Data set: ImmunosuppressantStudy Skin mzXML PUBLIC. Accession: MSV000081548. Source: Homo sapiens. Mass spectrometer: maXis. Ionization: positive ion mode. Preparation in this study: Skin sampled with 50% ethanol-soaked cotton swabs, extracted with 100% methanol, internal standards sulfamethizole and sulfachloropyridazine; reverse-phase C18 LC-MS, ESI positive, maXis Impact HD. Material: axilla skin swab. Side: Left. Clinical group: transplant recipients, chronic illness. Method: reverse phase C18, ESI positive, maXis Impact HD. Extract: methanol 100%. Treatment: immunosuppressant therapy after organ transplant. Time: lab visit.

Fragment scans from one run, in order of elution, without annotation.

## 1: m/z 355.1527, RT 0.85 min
(112.993, 231)|(151.028, 521)|(171.034, 361)|(173.049, 217)|(189.043, 233)|(191.059, 885)|(207.054, 558)|(209.070, 999)|(219.054, 933)|(237.064, 603)

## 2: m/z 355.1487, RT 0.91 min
(115.008, 205)|(133.018, 261)|(165.046, 210)|(173.048, 255)|(189.044, 293)|(191.059, 617)|(207.053, 490)|(209.071, 943)|(219.054, 791)|(237.065, 999)

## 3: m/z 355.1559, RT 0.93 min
(149.011, 200)|(167.023, 294)|(171.035, 202)|(173.049, 446)|(189.044, 268)|(191.060, 595)|(207.054, 498)|(209.071, 999)|(219.055, 623)|(237.066, 465)

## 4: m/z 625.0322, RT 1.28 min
(393.970, 73)|(455.986, 41)|(475.992, 53)|(477.987, 90)|(540.005, 166)|(558.017, 62)|(622.029, 999)|(623.031, 369)

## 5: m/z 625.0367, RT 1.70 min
(393.970, 44)|(475.994, 46)|(477.989, 81)|(540.005, 174)|(541.009, 59)|(558.018, 55)|(622.028, 999)|(623.032, 347)

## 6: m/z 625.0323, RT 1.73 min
(393.970, 77)|(475.993, 52)|(477.990, 71)|(540.006, 144)|(558.015, 60)|(622.029, 999)|(623.031, 378)

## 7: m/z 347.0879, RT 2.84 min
(147.047, 87)|(167.070, 95)|(180.078, 97)|(208.066, 103)|(212.073, 76)|(222.055, 999)|(223.059, 178)|(227.053, 91)|(251.060, 442)|(252.060, 134)

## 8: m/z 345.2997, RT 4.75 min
(183.175, 102)|(240.233, 999)|(241.235, 223)

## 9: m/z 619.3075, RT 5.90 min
(331.954, 171)|(393.972, 190)|(413.977, 238)|(415.975, 168)|(455.987, 216)|(475.992, 265)|(477.988, 401)|(540.005, 999)|(558.020, 291)|(619.308, 355)

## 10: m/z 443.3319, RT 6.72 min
(97.067, 100)|(147.081, 60)|(151.110, 60)|(161.129, 58)|(209.084, 67)|(209.136, 62)|(262.974, 60)|(334.093, 60)|(367.175, 60)|(443.334, 999)

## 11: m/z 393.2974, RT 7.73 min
(79.056, 65)|(123.118, 65)|(149.021, 75)|(157.105, 67)|(175.068, 71)|(181.058, 59)|(311.168, 57)|(393.297, 999)

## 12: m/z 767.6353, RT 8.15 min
(81.071, 94)|(83.088, 91)|(247.012, 97)|(339.169, 89)|(395.315, 999)|(396.318, 277)|(449.323, 94)|(493.389, 99)|(765.405, 124)|(765.529, 115)

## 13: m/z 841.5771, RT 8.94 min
(87.046, 999)|(115.069, 282)|(117.091, 461)|(145.086, 461)|(175.135, 300)|(203.130, 600)|(204.133, 269)|(233.179, 354)|(261.169, 314)|(841.578, 345)

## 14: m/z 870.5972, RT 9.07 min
(87.045, 999)|(117.094, 259)|(175.134, 332)|(203.129, 723)|(233.176, 391)|(341.190, 208)|(417.246, 217)|(707.465, 280)|(867.624, 213)|(870.607, 234)

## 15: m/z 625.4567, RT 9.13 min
(305.134, 96)|(325.148, 116)|(455.983, 121)|(477.983, 114)|(540.005, 161)|(558.017, 114)|(563.385, 105)|(621.952, 105)|(622.026, 999)|(623.031, 650)

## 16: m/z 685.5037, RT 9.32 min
(167.053, 141)|(217.078, 112)|(309.279, 133)|(359.028, 110)|(399.213, 172)|(399.284, 117)|(401.230, 999)|(402.236, 423)|(429.087, 143)|(685.504, 498)

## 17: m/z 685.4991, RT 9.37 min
(181.090, 75)|(233.120, 73)|(255.123, 72)|(281.255, 72)|(387.239, 75)|(401.230, 999)|(402.238, 356)|(403.247, 104)|(683.431, 87)|(685.504, 487)

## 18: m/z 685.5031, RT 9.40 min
(219.211, 138)|(297.173, 123)|(347.220, 103)|(401.231, 999)|(402.235, 363)|(403.245, 250)|(682.548, 107)|(683.494, 129)|(683.631, 118)|(685.500, 524)

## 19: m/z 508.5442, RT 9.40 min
(104.972, 89)|(153.124, 100)|(253.918, 97)|(256.268, 232)|(279.040, 92)|(295.151, 116)|(338.128, 110)|(341.229, 105)|(506.329, 118)|(508.547, 999)

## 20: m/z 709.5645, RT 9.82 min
(181.086, 99)|(230.993, 87)|(343.225, 92)|(361.238, 92)|(401.235, 121)|(573.372, 109)|(667.493, 90)|(686.451, 133)|(707.568, 145)|(709.556, 999)

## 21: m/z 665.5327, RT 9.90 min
(87.045, 83)|(165.129, 78)|(221.122, 122)|(223.101, 90)|(250.105, 78)|(350.214, 90)|(454.961, 92)|(471.247, 83)|(603.402, 104)|(665.532, 999)
